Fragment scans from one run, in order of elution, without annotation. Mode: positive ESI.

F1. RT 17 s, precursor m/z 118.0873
strong (>30%): 118.087
medium (5-30%): 100.077 101.061
weak (<5%): 83.051 102.064

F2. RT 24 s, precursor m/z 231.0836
strong (>30%): 132.104 231.082
medium (5-30%): 86.098 99.046 110.059 116.073 120.067 120.082 126.052 134.059 136.044 145.059 152.076 167.098 171.081 171.123 173.064 183.148 184.107 186.120 187.108 195.070 198.074 207.978 214.110 216.065 216.108 226.075

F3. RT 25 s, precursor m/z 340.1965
strong (>30%): 86.098 132.102
medium (5-30%): 182.076 229.056 293.046 322.047 338.167
weak (<5%): 102.055 109.042 126.972 133.106 151.060 170.050 194.113 222.083 233.082 236.058 247.112 261.052 265.047 287.063 307.104 311.030 320.331 324.192 329.209 330.183 331.212

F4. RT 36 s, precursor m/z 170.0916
strong (>30%): 143.994 170.094
medium (5-30%): 82.067 99.047 100.079 123.016 124.044 125.986 127.025 130.995 134.941 142.096 149.004 162.003

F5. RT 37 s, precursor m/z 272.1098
strong (>30%): 272.108
medium (5-30%): 84.083 92.967 110.074 173.094 177.070 183.001 198.077 206.039 209.012 211.149 214.019 217.192 224.073 225.047 226.054 250.039 253.076 254.081 255.134 256.200 266.096 270.147
weak (<5%): 130.085 138.092 188.028 243.032 254.101

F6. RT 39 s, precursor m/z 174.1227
strong (>30%): 174.124
medium (5-30%): 84.958 87.048 99.043 104.071 109.067 113.059 117.051 118.086 119.025 120.049 129.100 130.019 130.047 130.060 132.959 133.097 137.058 145.085 150.963 151.028 154.973 155.970 156.013 156.118 157.047 169.014 170.959

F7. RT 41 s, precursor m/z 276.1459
strong (>30%): 276.147
medium (5-30%): 85.034 86.096 111.075 118.053 127.042 132.106 133.100 143.123 144.029 145.053 154.069 157.017 157.098 159.075 159.112 160.076 161.071 177.084 205.036 217.006 218.955 228.095 230.137 257.107 257.156 258.137 260.113

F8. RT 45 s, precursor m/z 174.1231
strong (>30%): 174.122
medium (5-30%): 114.061 116.933 118.095 128.021 129.071 137.058 137.095 155.069 155.979 156.069 157.016
weak (<5%): 90.042 90.951 115.073 125.985 131.084 132.004 132.958 147.112 157.050 157.095 170.965

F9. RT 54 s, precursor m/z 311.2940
strong (>30%): 311.291
medium (5-30%): 83.085 95.083 109.100 110.066 131.084 136.054 141.049 143.122 149.137 163.148 166.085 181.092 181.162 182.161 190.056 200.085 205.003 213.125 214.067 253.213 263.137 264.027 264.253 265.251 285.278 293.104 309.240

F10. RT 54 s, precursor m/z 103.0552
strong (>30%): 103.054
weak (<5%): 84.960

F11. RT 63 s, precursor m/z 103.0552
strong (>30%): 103.054
medium (5-30%): 84.962 95.051 97.028

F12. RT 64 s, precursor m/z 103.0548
strong (>30%): 103.055
medium (5-30%): 95.048

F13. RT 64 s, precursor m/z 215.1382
strong (>30%): 198.078 198.113 215.137
medium (5-30%): 84.961 116.007 116.072 117.074 118.029 140.070 150.964 155.084 165.958 169.113 170.050 171.059 171.151 173.984 180.046 186.026 187.138 195.011 195.092 196.091 196.774 197.092 198.057 198.767 213.094

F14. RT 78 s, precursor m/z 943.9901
strong (>30%): 943.983
medium (5-30%): 121.063 159.026 193.999 244.127 273.927 290.088 321.002 415.458 429.059 454.467 459.535 482.181 491.183 514.080 526.090 549.128 583.935 589.032 634.112 639.629 645.495 647.098 687.546 709.629 731.094 734.887 871.606

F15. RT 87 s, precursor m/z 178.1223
strong (>30%): 178.126
medium (5-30%): 84.079 86.098 112.989 119.048 122.085 128.043 130.084 131.002 136.953 141.105 146.107 147.109 157.094 158.998 160.072 162.057 166.006 166.046 168.025

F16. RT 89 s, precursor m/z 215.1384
strong (>30%): 116.071 198.077 215.138
medium (5-30%): 117.073 129.100 147.115 196.112 198.111 200.127
weak (<5%): 91.054 96.897 100.076 114.091 118.087 122.009 127.039 143.017 149.037 152.075 152.108 157.075 173.959 185.123 192.086 192.112 199.082 200.078 200.255

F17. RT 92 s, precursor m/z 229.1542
strong (>30%): 184.096 212.090 229.153
medium (5-30%): 84.082 116.072 130.085 139.126 151.081 155.162 157.055 157.077 167.118 170.058 183.156 185.129 196.131 211.083 213.099 225.089
weak (<5%): 109.065 112.111 115.089 124.988 142.087 155.077 158.096 175.114 194.094

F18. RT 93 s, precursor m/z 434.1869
strong (>30%): 434.186
medium (5-30%): 200.132 201.068 215.142 216.098 217.152 317.142 323.156 432.243
weak (<5%): 116.074 127.089 132.101 138.063 158.083 169.093 182.074 182.134 189.120 215.082 233.143 240.173 254.161 272.108 272.146 374.175 417.213 432.124 432.209

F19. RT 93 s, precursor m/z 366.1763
strong (>30%): 123.057 251.113 366.175
medium (5-30%): 81.046 84.046 101.072 110.072 129.100 140.082 147.076 156.070 183.099 188.106 201.124 203.141 207.114 223.118 229.155 252.119 253.122 270.115 281.149 320.165 322.164 339.227 348.137 350.156 364.195

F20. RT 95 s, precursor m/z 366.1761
strong (>30%): 101.073 123.060 251.111 366.172
medium (5-30%): 84.081 86.100 124.059 129.101 156.050 171.079 173.091 182.080 193.098 197.091 201.119 202.085 203.102 204.072 226.121 252.119 255.104 281.151 337.207 348.143 348.186 349.678 364.074 364.175

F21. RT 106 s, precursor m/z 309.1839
strong (>30%): 86.098 215.138 309.183
medium (5-30%): 87.100 119.050 129.101 130.095 136.079 147.115 154.061 157.099 169.132 173.128 175.118 187.143 197.126 201.125 248.129 294.129 304.163 307.137
weak (<5%): 116.070 132.104 144.080 158.095 236.875 244.173 300.186

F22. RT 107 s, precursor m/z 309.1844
strong (>30%): 86.098 175.120 309.184
medium (5-30%): 87.101 116.071 129.101 142.123 173.128 187.144 201.124 215.139 227.099 269.124 287.131 300.179 300.680 304.157 307.177
weak (<5%): 102.058 120.080 133.097 158.091 174.131 270.126 276.121 290.154 294.128 307.124

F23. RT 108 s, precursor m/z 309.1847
strong (>30%): 86.098 309.186
medium (5-30%): 87.102 129.103 173.127 175.119 187.144 201.122 215.140 300.181 300.683
weak (<5%): 102.056 116.071 120.081 151.059 154.062 158.095 183.114 197.125 229.116 269.123 280.129 287.134 290.159 294.129 296.199 304.163 307.133

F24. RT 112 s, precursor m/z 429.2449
strong (>30%): 429.245
medium (5-30%): 116.069 169.105 197.092 211.110 211.145 215.140 217.116 225.088 314.172 409.220 427.231
weak (<5%): 86.099 147.075 187.101 191.082 200.127 243.096 243.135 244.133 296.133 316.166 350.176 356.180 370.197 410.224 411.173 413.210

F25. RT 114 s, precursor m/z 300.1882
strong (>30%): 229.156 300.187
medium (5-30%): 86.099 87.099 110.072 111.057 116.074 132.099 136.073 139.047 141.102 145.029 147.111 163.042 169.092 181.059 193.096 209.066 230.161 242.083 272.160 298.145 298.192
weak (<5%): 129.102 137.044 183.079 185.131 243.115

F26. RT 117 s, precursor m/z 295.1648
strong (>30%): 86.099 120.082 136.075 166.087 295.163
medium (5-30%): 84.049 116.070 119.050 120.048 129.101 137.078 147.115 149.058 150.077 164.092 167.088 173.123 175.121 186.089 195.116 213.161 232.096 244.160 248.114 252.980 261.155 283.122 287.137

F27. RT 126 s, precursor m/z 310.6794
strong (>30%): 120.081
medium (5-30%): 86.098 116.072 121.084 129.101 146.060 175.120 192.065 205.101 232.139 267.138 276.135 309.141 310.681
weak (<5%): 101.074 115.052 118.085 136.080 157.133 187.144 189.052 197.133 251.170 281.163 286.115 293.147 299.821 309.080

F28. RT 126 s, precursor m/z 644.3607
strong (>30%): 644.362
medium (5-30%): 129.067 171.149 183.112 199.143 200.141 201.086 201.126 228.135 256.166 258.109 300.151 329.179 357.175 428.255 456.248 555.312
weak (<5%): 173.091 189.123 215.140 216.094 283.171 299.204 324.180 327.197 328.210 642.325 642.368

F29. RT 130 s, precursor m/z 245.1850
strong (>30%): 86.098 245.184
medium (5-30%): 87.102
weak (<5%): 85.039 97.995 120.085 125.098 129.102 132.100 139.090 146.115 149.097 156.076 185.129 188.078 193.128 199.183 203.060 204.140 209.101 226.062 227.174 228.161 229.123 232.084 235.104 237.140 238.822

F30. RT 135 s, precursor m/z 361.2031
strong (>30%): 120.081 221.127 249.123 361.204
medium (5-30%): 86.098 158.094 175.119 176.106 215.114 222.131 229.116 232.141 250.125 306.145 310.681 345.223 352.200 359.227
weak (<5%): 101.072 116.071 130.066 173.093 177.101 201.122 243.132 311.182 328.199 359.173

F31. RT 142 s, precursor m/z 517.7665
strong (>30%): 230.112
medium (5-30%): 86.098 110.071 116.070 136.075 166.098 211.115 213.087 217.117 231.120 239.112 279.134 354.149 515.319
weak (<5%): 120.085 129.107 132.097 149.063 159.115 167.089 183.147 264.142 343.205 344.185 464.182 482.206 515.275 517.773

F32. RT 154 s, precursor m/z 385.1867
strong (>30%): 385.188
medium (5-30%): 86.099 116.072 123.056 155.083 263.139 268.165 270.176 383.165 383.223
weak (<5%): 124.060 127.087 156.084 166.086 181.099 183.143 215.134 227.102 229.148 240.170 253.158 256.163 264.137 268.136 269.166 366.184 368.247 383.673

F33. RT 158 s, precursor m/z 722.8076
strong (>30%): 187.143 722.809
medium (5-30%): 88.040 118.086 159.074 171.115 173.111 204.129 213.129 215.140 219.133 234.124 262.112 302.170 319.112 323.200 333.135 345.188 376.190 392.179 403.263 422.673 448.266 449.254 564.233 579.319 665.275 720.351

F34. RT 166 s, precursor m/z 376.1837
strong (>30%): 376.183
medium (5-30%): 86.098 116.069 120.081 166.048 233.126 263.137 279.131 374.210
weak (<5%): 110.070 129.106 136.082 137.103 140.071 165.061 213.142 227.138 227.180 235.105 244.160 267.166 283.083 310.681 340.201 348.179 374.161 374.251 374.665

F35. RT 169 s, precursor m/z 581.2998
strong (>30%): 120.081 265.156 385.218 522.761 523.260 581.299
medium (5-30%): 84.047 121.085 136.074 157.112 187.094 225.171 266.159 296.209 313.236 314.130 340.674 368.194 394.210 435.736 449.227 449.732 450.235 565.300 572.296 572.795 578.342 579.309

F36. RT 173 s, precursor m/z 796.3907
strong (>30%): 796.390
medium (5-30%): 130.088 147.113 247.107 275.104 294.182 295.182 404.144 475.223 503.216
weak (<5%): 129.103 227.105 229.120 237.139 276.173 339.159 390.202 431.241 439.298 449.189 466.234 467.190 476.228 504.209 520.264 609.781 699.289 794.421

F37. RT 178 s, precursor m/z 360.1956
strong (>30%): 86.099 227.175 229.156 360.193
medium (5-30%): 88.045 110.072 132.097 153.100 159.078 161.095 162.092 169.100 171.115 175.075 193.124 199.176 201.122 215.115 225.158 227.148 228.181 230.157 246.128 247.174 300.162 343.164 358.184 358.266

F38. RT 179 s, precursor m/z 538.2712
strong (>30%): 213.122 279.133
medium (5-30%): 86.099 110.071 136.074 143.116 181.097 187.145 196.069 197.129 211.111 214.128 215.138 227.142 230.156 245.134 254.150 280.137 283.164 298.143 299.112 408.183 455.915 500.273 535.265 535.318 536.255 536.306

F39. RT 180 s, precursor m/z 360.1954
strong (>30%): 86.098 199.182 227.175 229.154 245.185 358.264 360.192
medium (5-30%): 150.064 169.063 169.082 200.190 201.110 227.151 228.123 229.121 230.153 246.134 254.116 269.196 279.809 297.194 303.168 323.223 341.153 343.119 345.209 349.127 358.201

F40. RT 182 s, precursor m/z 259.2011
strong (>30%): 86.098 160.132 259.199
medium (5-30%): 91.054 97.990 109.106 111.113 125.063 131.978 146.115 148.038 156.998 164.077 172.115 178.101 184.095 187.067 189.099 194.118 196.094 203.121 208.068 210.086 211.143 213.095 215.107 238.039 241.153

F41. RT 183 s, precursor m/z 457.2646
strong (>30%): 116.072 215.139 243.130 342.201 457.262
medium (5-30%): 86.100 137.095 173.130 174.094 197.098 197.126 203.060 211.095 216.135 229.155 230.132 230.158 258.033 309.179 315.181 315.204 332.102 343.206 344.204 398.233 437.248 455.220 455.249

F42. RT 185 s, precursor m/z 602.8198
strong (>30%): 400.219 401.221
medium (5-30%): 86.101 125.070 181.101 200.141 212.102 212.124 215.142 226.117 233.164 239.116 268.167 292.108 297.168 303.168 325.187 410.170 411.175 412.170 418.177 530.244 531.312 565.306 565.808 599.372 600.336 602.823

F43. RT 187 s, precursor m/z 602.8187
strong (>30%): 120.080 219.136 229.152 400.216 411.172 565.305
medium (5-30%): 136.073 141.104 163.087 167.082 195.084 212.109 213.124 215.140 228.133 239.113 247.137 265.144 303.168 305.137 325.186 389.201 401.216 453.778 464.186 513.305 600.347 602.816

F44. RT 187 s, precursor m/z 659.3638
strong (>30%): 378.201 659.362
medium (5-30%): 86.097 131.117 180.100 189.125 219.139 225.118 229.157 242.148 243.147 249.119 259.103 301.157 303.172 305.135 308.135 355.229 378.160 379.197 381.185 410.162 442.277 571.331 656.250 656.355 657.279 657.371

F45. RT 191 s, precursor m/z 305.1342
strong (>30%): 180.102 305.135
medium (5-30%): 108.086 167.104 181.103 192.101 201.134 210.076 219.132 223.115 225.129 244.124 253.142 257.183 264.197 267.124 269.156 285.103 288.206 289.133 303.119 303.168
weak (<5%): 105.073 111.080 114.103 165.131 243.174 292.088

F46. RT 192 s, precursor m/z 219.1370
strong (>30%): 177.090 203.112 219.136
medium (5-30%): 83.999 97.104 115.053 118.034 125.096 161.055 168.073 175.109 196.149 201.121 208.120 209.086
weak (<5%): 107.089 117.073 126.102 134.100 135.082 135.119 145.068 149.062 149.100 171.085 173.070 190.133 213.053

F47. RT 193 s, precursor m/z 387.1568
strong (>30%): 180.102
medium (5-30%): 116.069 181.106 303.170 305.183 306.190
weak (<5%): 86.097 120.083 121.089 124.076 126.053 126.089 130.064 134.099 162.088 182.109 197.129 245.126 254.149 271.172 273.122 304.173 351.226 368.241 385.140 385.170 385.202 385.232

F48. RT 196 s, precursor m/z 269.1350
strong (>30%): 269.134
medium (5-30%): 81.073 86.096 107.082 114.098 116.014 127.098 131.089 142.085 148.049 158.012 163.154 170.036 173.094 205.089 217.115 222.144 224.176 226.092 228.084 239.110 239.779 249.120 249.203 250.118 250.718 251.148 253.199

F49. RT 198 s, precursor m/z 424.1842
strong (>30%): 180.102 424.186
medium (5-30%): 116.069 181.106 305.184 306.186 327.136 371.259 387.263 389.275
weak (<5%): 84.082 86.099 120.081 138.090 180.068 210.135 213.160 249.159 251.176 273.159 277.131 286.188 303.172 369.240 379.173 406.235 422.219 422.318

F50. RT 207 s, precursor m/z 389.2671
strong (>30%): 120.082 233.164 261.158
medium (5-30%): 86.098 107.088 119.082 155.116 159.112 185.134 200.140 211.147 228.135 229.153 245.184 253.197 258.088 262.163 275.163 335.235 351.226 353.246 370.236 371.254 372.259 387.177 387.217 387.253 389.271

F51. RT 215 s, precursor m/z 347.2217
strong (>30%): 93.073 109.104 129.103 133.099 137.097 145.103 149.094 153.074 161.133 171.117 173.097 185.131 253.198 254.205 270.161 283.198 285.194 289.176 291.198 293.168 295.168 303.198 313.180 313.239 329.206 330.173 330.214 331.195

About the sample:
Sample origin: Mus musculus
MS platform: maXis
Extract: ethanol-water (9:1)
Treatment: high-fat diet
Health: NASH driven HCC, TGFbrko
Strain: FVB
Material: feces
Antibiotics: none
Method: reverse phase C18, ESI positive, maXis Impact HD
Time: 5 months
Project: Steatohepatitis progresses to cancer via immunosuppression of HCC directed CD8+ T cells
